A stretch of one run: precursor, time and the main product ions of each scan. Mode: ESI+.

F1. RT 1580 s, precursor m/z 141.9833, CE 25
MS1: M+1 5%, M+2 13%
60.9101;330|83.0855;563|100.0759;410|100.1120;537|101.0596;483|118.9673;999|140.0147;459

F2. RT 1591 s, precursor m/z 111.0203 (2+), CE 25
69.0448;999|87.0041;299|96.0095;204|97.0095;606|98.5119;601|99.5122;369|100.0110;237|108.5176;424|111.0201;234|113.9637;431|115.9640;267|131.9742;175|173.5477;337|202.0777;203

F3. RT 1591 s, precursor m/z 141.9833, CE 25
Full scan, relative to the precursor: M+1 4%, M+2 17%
55.0544;448|83.0855;435|100.0756;434|100.1120;999|101.0597;579|110.1293;341|118.9671;710

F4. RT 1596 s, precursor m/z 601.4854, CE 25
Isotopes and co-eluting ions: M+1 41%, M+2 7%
197.0115;152|202.0777;65|213.0068;173|214.9858;158|229.0014;573|230.0014;105|232.9966;112|238.0017;68|247.0119;170|252.0176;175|267.0898;87|281.1050;104|283.0842;79|601.4853;999

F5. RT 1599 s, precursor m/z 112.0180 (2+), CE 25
88.0042;999|88.5032;502|89.0020;685|97.0094;445|98.0072;277|99.5122;386|100.0110;294|100.5097;627|115.9640;516|116.9620;225|116.9717;254|117.9593;374|133.9746;280|202.0777;448

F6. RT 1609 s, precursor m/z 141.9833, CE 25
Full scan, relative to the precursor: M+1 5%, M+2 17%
63.9649;424|66.0559;348|79.9566;470|83.1011;469|100.1120;786|118.9673;999

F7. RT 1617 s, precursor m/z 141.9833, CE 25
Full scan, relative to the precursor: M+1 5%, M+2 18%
55.0544;536|100.0759;659|100.1121;866|101.0594;681|114.0159;451|118.9674;999

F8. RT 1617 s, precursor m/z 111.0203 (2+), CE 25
69.0448;999|87.0041;139|96.0094;104|97.0095;327|98.5119;292|99.5124;181|100.0112;131|108.5175;304|111.0203;185|113.9638;161|115.9639;149|173.5407;113|173.5494;134|202.0777;158

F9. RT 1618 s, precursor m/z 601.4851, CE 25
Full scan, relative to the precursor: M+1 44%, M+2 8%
197.0117;21|202.0777;17|213.0067;48|214.9857;31|229.0015;107|232.9964;28|238.0018;14|247.0121;55|252.0176;37|267.0898;33|281.1054;38|283.0849;22|297.1006;27|601.4857;999

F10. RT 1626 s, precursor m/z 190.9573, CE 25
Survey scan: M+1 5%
53.9382;27|59.0492;52|69.0732;24|108.9042;999|125.9183;27|149.0233;53|149.9307;438|150.0361;29|150.9066;25|150.9321;36|150.9390;35|167.9414;99

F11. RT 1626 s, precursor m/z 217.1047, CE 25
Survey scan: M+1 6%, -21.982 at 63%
63.9329;75|111.9891;72|131.0849;79|142.9773;70|202.0777;200|217.1046;999

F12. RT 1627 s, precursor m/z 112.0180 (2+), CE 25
79.4979;255|88.0043;999|88.5032;723|89.0020;824|97.0094;619|99.5122;623|100.5098;472|101.1847;264|106.1644;245|115.9639;481|117.9594;273|173.5446;747|176.2569;251|202.0777;552

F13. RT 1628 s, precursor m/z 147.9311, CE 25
64.9273;430|75.1100;45|84.0443;52|119.8583;47|120.0145;55|123.9643;999

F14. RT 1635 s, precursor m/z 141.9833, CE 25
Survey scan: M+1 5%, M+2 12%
59.9304;652|83.9276;461|100.1121;724|101.0597;791|118.9673;999|121.0109;500

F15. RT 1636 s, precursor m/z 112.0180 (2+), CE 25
88.0043;999|88.5032;601|89.0021;719|98.0074;315|99.5121;400|100.5096;322|115.9640;521|133.9747;255|135.9701;254|150.9296;238|150.9392;243|150.9499;245|173.5441;253|202.0777;501

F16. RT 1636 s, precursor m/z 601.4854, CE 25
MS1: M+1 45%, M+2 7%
197.0118;178|198.9907;160|202.0777;184|213.0067;413|214.9856;228|229.0016;999|232.9964;162|238.0015;181|247.0125;379|252.0177;392|267.0901;230|281.1059;345|283.0842;149|601.4878;215

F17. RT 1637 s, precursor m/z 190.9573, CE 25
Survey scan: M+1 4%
57.0484;21|59.0492;70|67.0951;21|69.9446;22|80.0019;22|108.9042;999|144.1042;25|149.0234;38|149.9306;413|151.8745;25|160.2065;22|167.0558;25|167.9410;95

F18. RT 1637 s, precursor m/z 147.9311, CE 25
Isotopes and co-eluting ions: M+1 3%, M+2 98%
64.9273;309|105.9537;86|114.0259;53|123.9642;999|142.1680;42

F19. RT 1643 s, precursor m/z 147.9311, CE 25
62.0741;56|64.9273;484|79.0856;49|105.9540;106|120.0847;54|123.9643;999

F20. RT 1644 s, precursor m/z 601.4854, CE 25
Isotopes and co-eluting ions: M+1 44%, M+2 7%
197.0117;195|202.0777;161|213.0068;281|214.9857;253|229.0015;999|230.0015;91|232.9966;182|238.0020;138|247.0123;328|252.0176;284|267.0899;149|281.1059;171|283.0852;122|297.1005;105

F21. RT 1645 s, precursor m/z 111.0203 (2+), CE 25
69.0447;999|87.0040;225|88.0043;638|88.5033;275|97.0096;156|98.5120;129|99.5121;351|113.9637;179|115.9640;213|116.9717;104|131.9741;87|150.9349;113|150.9484;89|202.0777;174

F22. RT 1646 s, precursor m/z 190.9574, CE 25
59.0493;47|85.1042;25|108.9042;999|115.1030;28|134.0713;30|144.0388;27|149.0233;43|149.9306;450|150.9371;51|150.9624;26|167.9413;85

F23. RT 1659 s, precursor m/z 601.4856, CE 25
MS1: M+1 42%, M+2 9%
197.0115;214|198.9906;173|202.0777;210|213.0066;360|214.9859;425|229.0015;999|230.0015;225|230.9978;103|232.9970;98|247.0120;195|267.0905;124|281.1058;210|283.0847;177|299.1380;111

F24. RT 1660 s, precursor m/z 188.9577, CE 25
52.0384;26|100.9758;34|106.9045;999|146.0005;30|147.9310;479|165.9416;118|188.9576;82

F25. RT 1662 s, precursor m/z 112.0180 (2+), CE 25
54.8705;253|88.0043;999|88.5031;787|89.0020;320|99.5120;425|102.1857;268|104.9075;302|115.9640;597|117.9594;301|150.9256;308|150.9354;384|166.5691;280|174.8403;265|202.0777;678

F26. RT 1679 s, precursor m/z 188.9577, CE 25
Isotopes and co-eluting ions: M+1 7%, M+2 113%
55.0510;22|95.8708;22|106.9045;999|111.9698;24|120.9644;25|147.9309;398|165.9416;106|188.9575;96

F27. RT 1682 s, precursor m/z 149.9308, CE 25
55.6336;799|80.7350;971|84.8746;757|91.0770;967|101.6923;898|127.6847;999|131.2146;954|139.0419;792

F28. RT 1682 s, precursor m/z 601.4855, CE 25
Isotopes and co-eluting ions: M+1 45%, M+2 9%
197.0116;190|198.9908;113|213.0065;369|214.9858;334|229.0014;999|230.0015;111|232.9964;209|236.0226;96|238.0019;138|247.0121;291|252.0175;284|267.0898;150|281.1057;143|283.0848;94

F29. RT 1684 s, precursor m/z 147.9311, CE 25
64.9273;518|123.9642;999

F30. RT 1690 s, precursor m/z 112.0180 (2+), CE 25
88.5033;539|98.0072;960|100.0111;532|106.0351;394|108.5175;895|113.5947;457|142.7795;412|149.4539;469|162.7305;470|173.5447;711|202.0777;999

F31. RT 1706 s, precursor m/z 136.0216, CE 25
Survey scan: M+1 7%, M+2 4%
109.0106;28|136.0215;999

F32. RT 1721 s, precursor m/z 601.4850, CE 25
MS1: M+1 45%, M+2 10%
197.0117;21|213.0066;34|214.9861;21|229.0014;106|232.9963;18|247.0120;34|252.0174;35|267.0898;33|281.1058;57|283.0848;27|297.1005;38|299.0802;18|435.2771;15|601.4856;999

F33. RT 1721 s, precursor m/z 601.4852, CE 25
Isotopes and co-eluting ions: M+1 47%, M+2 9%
110.9606;189|202.0777;510|213.0070;250|214.0061;253|229.0014;999|230.0011;476|230.9982;691|247.0119;540|252.0175;417|253.0167;204|254.0143;256|281.1056;307|282.1058;439|523.8654;207

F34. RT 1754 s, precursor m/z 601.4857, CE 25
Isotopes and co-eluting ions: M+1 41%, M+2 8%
197.0113;19|202.0777;17|213.0065;26|214.9859;30|229.0014;89|230.0011;10|232.9962;20|247.0121;35|252.0174;24|267.0901;16|281.1058;34|283.0851;10|297.1004;22|601.4855;999

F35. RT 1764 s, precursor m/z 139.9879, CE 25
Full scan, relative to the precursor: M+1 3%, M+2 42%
53.1179;408|53.1893;406|55.7606;420|56.3074;360|71.7801;426|95.6761;391|100.1883;416|106.9945;463|110.0574;444|116.9718;999|118.7488;445|134.2699;425|134.5657;389

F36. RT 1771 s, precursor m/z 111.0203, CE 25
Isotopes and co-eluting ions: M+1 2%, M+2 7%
59.3090;102|61.8074;80|69.0447;999|71.7391;81|88.0042;147|88.5033;96|104.2915;80

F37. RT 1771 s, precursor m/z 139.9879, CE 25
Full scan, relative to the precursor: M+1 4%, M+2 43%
51.5728;965|54.1532;906|58.7557;851|59.1223;947|78.1478;929|80.5812;928|98.0977;999

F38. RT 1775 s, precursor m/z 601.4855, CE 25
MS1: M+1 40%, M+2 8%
197.0117;181|198.9912;73|202.0777;100|213.0066;270|214.9858;299|229.0014;718|230.0016;86|232.9964;134|247.0120;233|252.0175;170|267.0894;140|281.1058;154|283.0841;73|601.4870;999

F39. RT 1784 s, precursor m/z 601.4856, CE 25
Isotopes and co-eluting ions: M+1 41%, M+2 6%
197.0116;130|198.9908;65|213.0066;205|214.9858;184|229.0014;638|230.0014;43|232.9965;123|238.0015;64|247.0120;192|252.0174;200|267.0899;97|281.1057;92|283.0847;89|601.4859;999

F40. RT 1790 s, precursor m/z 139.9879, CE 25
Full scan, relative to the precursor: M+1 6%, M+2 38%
57.4668;770|63.3995;732|63.6665;598|65.6912;554|66.5498;637|66.6310;550|69.7098;594|72.3591;708|74.1104;572|77.2116;667|78.2042;632|104.1532;619|116.9720;999|123.9941;718

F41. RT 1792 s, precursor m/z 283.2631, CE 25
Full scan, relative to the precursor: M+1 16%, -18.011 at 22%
58.6273;311|60.1008;331|65.4564;325|79.7023;336|165.3448;360|173.5487;470|202.0777;999|219.5265;342

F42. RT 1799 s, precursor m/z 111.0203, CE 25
69.0447;999|95.0041;123|97.0093;143|111.0205;155

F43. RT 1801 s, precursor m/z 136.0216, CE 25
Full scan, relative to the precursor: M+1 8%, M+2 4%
109.0106;23|136.0214;999

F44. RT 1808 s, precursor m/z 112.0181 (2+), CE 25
70.7454;372|106.6764;423|109.5152;355|109.6472;390|124.6282;339|143.2632;357|154.6091;450|157.2096;390|173.5474;851|180.0881;391|202.0777;999

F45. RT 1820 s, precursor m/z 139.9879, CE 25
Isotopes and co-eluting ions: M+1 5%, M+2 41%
52.0079;437|90.0095;489|103.0281;550|116.9719;999

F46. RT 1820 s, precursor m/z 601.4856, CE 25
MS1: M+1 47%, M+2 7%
197.0111;163|202.0777;200|213.0065;308|214.9857;168|229.0014;999|232.9960;104|247.0123;263|252.0177;203|267.0897;210|281.1058;515|283.0847;296|297.1010;296|299.0796;181|306.1010;106

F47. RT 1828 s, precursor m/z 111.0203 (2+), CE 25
69.0448;999|77.5161;142|82.2957;141|86.2634;141|97.0095;240|97.9030;155|108.5174;388|111.0201;141|115.9642;216|116.9718;151|171.8004;146|173.5442;269|202.0777;365|221.4922;169

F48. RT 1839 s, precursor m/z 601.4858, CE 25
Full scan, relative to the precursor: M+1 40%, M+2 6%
197.0118;24|202.0777;13|213.0066;34|214.9859;13|229.0014;74|232.9968;15|247.0121;33|252.0176;27|267.0902;21|281.1054;52|283.0847;25|297.1005;34|299.0796;21|601.4854;999

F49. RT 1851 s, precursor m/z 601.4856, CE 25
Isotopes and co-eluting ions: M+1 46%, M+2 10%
197.0116;110|198.9913;50|202.0777;60|213.0065;200|214.9859;160|229.0015;563|230.0014;75|232.9967;121|247.0121;178|252.0175;143|267.0900;90|281.1054;101|283.0851;65|601.4858;999

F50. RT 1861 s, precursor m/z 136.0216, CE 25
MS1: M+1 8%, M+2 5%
109.0106;46|136.0215;999

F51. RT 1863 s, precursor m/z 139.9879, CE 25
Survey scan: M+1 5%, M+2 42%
54.0399;341|57.9348;338|99.0435;447|116.9718;999

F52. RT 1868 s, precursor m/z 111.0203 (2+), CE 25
55.8859;132|69.0447;999|81.3354;135|88.5032;177|97.0093;358|99.5123;314|99.7842;128|108.5176;355|111.0204;342|115.9638;339|173.5466;179|197.0762;137|202.0777;330|211.4588;146

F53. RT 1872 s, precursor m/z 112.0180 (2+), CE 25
53.8199;300|60.5628;260|60.8171;270|65.1336;260|97.0097;499|100.0113;405|100.8276;272|116.9623;354|134.8155;298|137.3098;282|173.5466;999|202.0777;701|206.8244;276|207.5354;292

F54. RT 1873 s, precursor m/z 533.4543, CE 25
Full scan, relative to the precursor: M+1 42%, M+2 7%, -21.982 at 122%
105.0643;11|149.0151;11|150.9290;15|150.9367;26|179.1063;11|185.9201;11|202.0777;33|219.2509;12|305.9664;12|360.0470;11|494.7028;13|533.4539;999

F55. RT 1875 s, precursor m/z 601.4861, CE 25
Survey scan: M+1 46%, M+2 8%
197.0116;248|198.9907;118|213.0065;295|214.9858;295|229.0014;968|230.0012;112|232.9964;170|238.0017;122|247.0121;318|252.0173;247|267.0900;166|281.1056;148|283.0851;108|601.4861;999

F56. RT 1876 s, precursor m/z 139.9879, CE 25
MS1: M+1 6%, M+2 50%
51.9531;370|53.0710;398|70.0908;398|76.0850;406|116.9720;999|128.9669;424

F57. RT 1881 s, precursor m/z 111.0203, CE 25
69.0448;999|88.0042;137|97.0098;154|111.0197;123

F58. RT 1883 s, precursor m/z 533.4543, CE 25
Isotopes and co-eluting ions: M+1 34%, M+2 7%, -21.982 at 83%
85.9540;280|90.0406;254|101.9070;285|150.9306;475|150.9374;477|150.9505;419|166.9204;285|202.0777;850|350.1140;311|423.8824;311|500.5240;318|523.0413;309|533.4569;999

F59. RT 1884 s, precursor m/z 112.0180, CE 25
51.8838;469|62.1286;508|65.0133;369|72.3740;461|74.1851;395|74.3626;376|80.4819;436|88.5034;472|98.0072;552|108.5175;999

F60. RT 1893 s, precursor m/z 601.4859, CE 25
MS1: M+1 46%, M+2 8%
197.0116;31|198.9909;19|213.0066;56|214.9858;60|229.0014;179|230.0014;20|230.9803;12|247.0116;16|267.0899;28|281.1058;33|283.0847;24|297.1008;16|299.0795;14|601.4856;999

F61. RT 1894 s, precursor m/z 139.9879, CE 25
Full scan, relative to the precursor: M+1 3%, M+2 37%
51.6081;859|62.4386;891|64.6824;831|112.6170;905|118.2588;880|118.9672;999|127.9275;829

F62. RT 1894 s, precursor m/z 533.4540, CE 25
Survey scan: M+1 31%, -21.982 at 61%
150.9204;69|150.9282;70|150.9360;122|150.9606;55|180.0976;57|202.0777;163|226.8505;60|434.6833;58|476.7873;57|492.3570;65|523.5182;56|533.4552;999

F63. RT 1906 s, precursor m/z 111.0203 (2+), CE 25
53.9378;184|66.8806;178|69.0448;999|97.0097;168|108.5177;202|126.9922;179|133.4773;167|144.1276;179|150.9915;175|173.5456;418|202.0777;487

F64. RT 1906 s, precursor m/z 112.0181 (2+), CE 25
76.5013;351|103.3865;400|173.5415;581|173.5492;423|202.0777;999

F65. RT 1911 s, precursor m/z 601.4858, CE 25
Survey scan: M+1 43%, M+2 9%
197.0116;23|202.0777;18|213.0068;40|214.9860;40|229.0015;115|247.0122;19|267.0899;30|281.1055;69|282.1068;13|283.0849;39|297.1001;35|299.0798;26|435.2774;14|601.4855;999

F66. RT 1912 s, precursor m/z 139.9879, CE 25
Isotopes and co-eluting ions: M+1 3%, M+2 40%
57.9350;470|103.0232;341|113.0477;433|116.9720;999|139.9879;629

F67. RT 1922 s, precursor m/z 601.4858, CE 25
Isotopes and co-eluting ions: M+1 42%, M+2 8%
197.0117;86|198.9913;49|202.0777;65|213.0067;130|214.9859;141|229.0014;387|232.9968;74|247.0122;112|252.0173;102|267.0893;64|281.1063;52|283.0849;46|299.0798;46|601.4863;999

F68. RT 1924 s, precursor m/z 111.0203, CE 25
53.1320;132|54.1836;128|69.0448;999|73.4366;127|83.8128;137|85.2389;127|85.3877;164|85.7505;128|101.9607;117|105.1959;131|108.5176;186

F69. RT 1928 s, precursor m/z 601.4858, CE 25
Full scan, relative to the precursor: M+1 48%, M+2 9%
197.0116;52|202.0777;44|213.0068;101|214.9860;100|229.0014;250|232.9963;75|238.0022;54|247.0121;94|252.0173;102|267.0896;61|281.1056;82|283.0852;44|299.0796;36|601.4854;999

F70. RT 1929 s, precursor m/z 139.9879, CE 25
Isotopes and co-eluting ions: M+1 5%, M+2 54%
57.0073;808|111.0678;815|116.9718;999|127.1510;782

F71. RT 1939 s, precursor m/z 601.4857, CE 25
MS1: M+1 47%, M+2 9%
197.0114;27|202.0777;21|213.0064;48|214.9860;32|229.0014;175|247.0122;26|252.0180;18|267.0900;55|281.1054;85|283.0847;51|297.1007;50|299.0791;26|435.2771;23|601.4860;999

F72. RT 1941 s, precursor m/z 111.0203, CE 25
69.0448;999|88.9439;120|97.0098;205|100.0111;163|107.8822;122

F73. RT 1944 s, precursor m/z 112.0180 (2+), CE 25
60.1706;350|70.5171;405|94.1276;329|97.0094;429|99.9364;354|100.0109;577|109.5153;431|140.0513;330|152.8964;407|173.5449;734|202.0777;999

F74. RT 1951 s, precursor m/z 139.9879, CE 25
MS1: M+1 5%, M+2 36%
53.2090;486|56.3854;548|64.0940;532|68.8239;498|73.1584;505|79.8175;589|80.2491;493|83.7150;465|84.1967;584|87.7569;483|89.1867;587|105.2112;529|116.9723;999|129.1918;530

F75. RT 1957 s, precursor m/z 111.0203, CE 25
68.8898;94|69.0448;999|70.9123;85|88.0042;429|90.9900;91|97.0095;204

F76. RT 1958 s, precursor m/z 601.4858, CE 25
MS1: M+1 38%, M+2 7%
197.0117;206|198.9910;137|213.0065;300|214.9859;383|229.0014;989|230.0015;94|230.9808;57|232.9963;90|247.0119;111|267.0900;118|281.1057;127|283.0850;104|299.0796;77|601.4859;999

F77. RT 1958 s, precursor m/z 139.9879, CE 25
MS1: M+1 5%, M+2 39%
53.7199;183|55.3513;215|62.8209;212|67.3815;225|67.7823;192|80.1555;210|87.8476;215|101.5089;235|116.9719;999

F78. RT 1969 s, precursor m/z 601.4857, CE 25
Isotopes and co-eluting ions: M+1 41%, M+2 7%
197.0113;32|202.0777;35|213.0066;62|214.9860;34|229.0014;186|232.9964;28|247.0121;57|252.0174;56|267.0899;39|281.1056;66|283.0850;23|297.1003;32|299.0800;26|601.4857;999

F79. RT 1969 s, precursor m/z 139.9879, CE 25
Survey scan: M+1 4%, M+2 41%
64.2075;783|80.5095;876|83.4735;768|87.5079;755|98.7960;821|100.3331;761|118.3379;922|118.4600;849|118.9674;999|136.8721;748

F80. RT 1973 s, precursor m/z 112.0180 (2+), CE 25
66.6385;349|66.8590;327|97.0097;448|99.5122;679|99.5961;333|108.5174;590|115.9636;330|118.1176;368|130.2887;381|135.8739;335|173.5413;460|173.5491;408|175.5628;353|202.0777;999

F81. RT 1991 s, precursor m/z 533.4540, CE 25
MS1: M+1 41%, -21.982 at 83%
145.0957;49|202.0777;157|238.1154;50|250.1847;47|254.7838;58|384.8484;77|430.2749;59|533.4552;999

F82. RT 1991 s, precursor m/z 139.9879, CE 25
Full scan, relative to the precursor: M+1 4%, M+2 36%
65.7498;815|76.7053;906|87.8267;829|92.8808;951|93.5672;987|98.7210;999|110.4649;909

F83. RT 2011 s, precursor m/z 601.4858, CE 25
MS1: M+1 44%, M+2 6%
197.0116;211|198.9907;87|213.0066;319|214.9859;303|229.0014;999|232.9964;159|238.0013;79|247.0120;264|252.0176;161|267.0898;145|281.1060;102|283.0842;106|299.0798;90|601.4855;306

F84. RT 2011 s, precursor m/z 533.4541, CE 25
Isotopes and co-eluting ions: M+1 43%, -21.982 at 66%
148.9610;42|150.9364;71|150.9595;36|167.9184;39|179.1063;41|202.0777;117|250.7657;37|286.9021;47|316.2553;39|334.7447;34|454.4122;41|533.4550;999

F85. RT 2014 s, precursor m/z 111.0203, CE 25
56.2596;418|61.3139;322|67.2740;363|83.2912;369|97.0095;999|108.5176;427|108.6938;345|111.0204;472

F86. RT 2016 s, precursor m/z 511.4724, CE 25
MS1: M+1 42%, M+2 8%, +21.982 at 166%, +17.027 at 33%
111.0439;562|117.1567;313|136.8678;351|202.0777;999|240.2657;316|256.9834;312|353.2424;344

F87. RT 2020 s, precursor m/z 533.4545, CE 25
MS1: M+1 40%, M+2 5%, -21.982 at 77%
89.8877;51|119.0670;50|127.9199;54|158.1007;45|165.8191;52|181.8799;57|202.0777;150|533.4551;999

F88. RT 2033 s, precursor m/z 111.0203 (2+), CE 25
59.1111;339|61.4555;339|61.8685;347|69.9027;331|78.8165;365|97.0095;965|99.5121;513|106.0149;398|108.5177;541|125.3551;392|133.9747;474|173.5430;447|179.5875;328|202.0777;999

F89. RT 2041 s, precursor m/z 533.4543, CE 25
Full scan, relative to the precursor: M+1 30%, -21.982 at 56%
85.8802;65|89.0476;62|93.8615;66|123.1568;73|202.0777;205|533.4553;999

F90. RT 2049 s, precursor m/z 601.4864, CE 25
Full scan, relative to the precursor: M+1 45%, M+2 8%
197.0119;197|198.9904;161|202.0777;408|213.0064;356|214.9859;416|229.0013;999|247.0117;355|252.0176;168|261.7522;160|267.0897;191|281.1052;294|297.1005;222|357.2302;154|570.5504;166

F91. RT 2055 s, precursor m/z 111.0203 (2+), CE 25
61.5067;182|69.0447;172|74.2558;152|97.0095;999|98.8281;165|102.3457;163|106.0149;337|108.5176;279|111.0205;206|115.9640;452|116.5551;170|133.9749;224|173.5441;302|202.0777;475

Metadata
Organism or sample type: Homo sapiens
Acquired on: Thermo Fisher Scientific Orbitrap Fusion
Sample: material: infant stool; clinical group: maternal vitamin D deficient (25-D <20 ng/mL); extract: methanol; chromatography: Reversed phase; Phenomenex Luna C18 (100 mm x 1 mm, 3-micron, 100 angstrom Pore); sample source: Infant Stool MS Ionization
Title: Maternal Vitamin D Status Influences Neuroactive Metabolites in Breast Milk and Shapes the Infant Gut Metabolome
